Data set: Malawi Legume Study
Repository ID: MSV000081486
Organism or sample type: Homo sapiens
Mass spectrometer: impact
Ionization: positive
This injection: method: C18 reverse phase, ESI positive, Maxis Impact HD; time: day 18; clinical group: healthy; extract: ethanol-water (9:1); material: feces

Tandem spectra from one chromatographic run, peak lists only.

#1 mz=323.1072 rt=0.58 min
+++ (>25%) | 189.0716 / 323.1060
++ (5-25%) | 107.0536 / 128.0547 / 133.0319 / 143.0661 / 160.0464 / 191.0824 / 295.1164 / 305.0999

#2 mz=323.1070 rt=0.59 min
+++ (>25%) | 189.0715 / 323.1071
++ (5-25%) | 107.0534 / 128.0555 / 133.0329 / 160.0459 / 174.0609 / 190.0788 / 191.0833 / 295.1130

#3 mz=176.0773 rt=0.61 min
+++ (>25%) | 176.0771
++ (5-25%) | 87.0317 / 115.0255
+ (<5%) | 86.9899 / 96.0858 / 98.0648 / 113.0467 / 121.0800 / 133.0366 / 169.9371

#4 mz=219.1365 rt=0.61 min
+++ (>25%) | 132.1063 / 173.1288 / 184.1061 / 202.1072 / 219.1363
++ (5-25%) | 86.1045 / 90.0608 / 124.0802 / 142.0830 / 201.1256

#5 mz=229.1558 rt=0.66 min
+++ (>25%) | 122.0645 / 229.1584
++ (5-25%) | 87.0321 / 114.9815 / 156.0849 / 160.0405 / 165.0644 / 201.0751 / 205.0010 / 220.1454

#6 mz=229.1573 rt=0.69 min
+++ (>25%) | 193.1004 / 229.1560
++ (5-25%) | 86.1011 / 115.0213 / 122.0620 / 160.0420 / 173.0854 / 181.9491 / 204.9687 / 208.0655

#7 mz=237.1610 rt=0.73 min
+++ (>25%) | 220.1357 / 237.1635
++ (5-25%) | 123.0493 / 149.0621 / 155.9802 / 161.0646 / 174.1156 / 191.1017 / 207.1286 / 215.1021

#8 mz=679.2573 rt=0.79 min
+++ (>25%) | 189.0735 / 323.1098 / 340.1359
++ (5-25%) | 139.9654 / 148.0823 / 163.0990 / 174.0615 / 191.0826 / 324.1047 / 341.1301

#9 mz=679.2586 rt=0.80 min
+++ (>25%) | 323.1059 / 340.1307
++ (5-25%) | 189.0697 / 229.0711 / 295.1090 / 324.1114 / 341.1303 / 342.1479 / 343.1348
+ (<5%) | 362.1171

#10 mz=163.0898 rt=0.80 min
+++ (>25%) | 163.0898
++ (5-25%) | 87.0292 / 99.0499 / 107.0524 / 120.0617 / 122.0644 / 134.0641 / 136.0795 / 137.0133 / 150.0542

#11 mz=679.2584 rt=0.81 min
+++ (>25%) | 323.1066 / 340.1331
++ (5-25%) | 189.0718 / 324.1075 / 325.1068 / 340.0776 / 341.1390 / 342.1382 / 362.1169
+ (<5%) | 191.0803

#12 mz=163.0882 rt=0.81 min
+++ (>25%) | 87.0324 / 163.0897
++ (5-25%) | 119.0556 / 122.0603 / 131.0643 / 133.0364 / 134.0634 / 135.0440 / 136.0815 / 137.0083
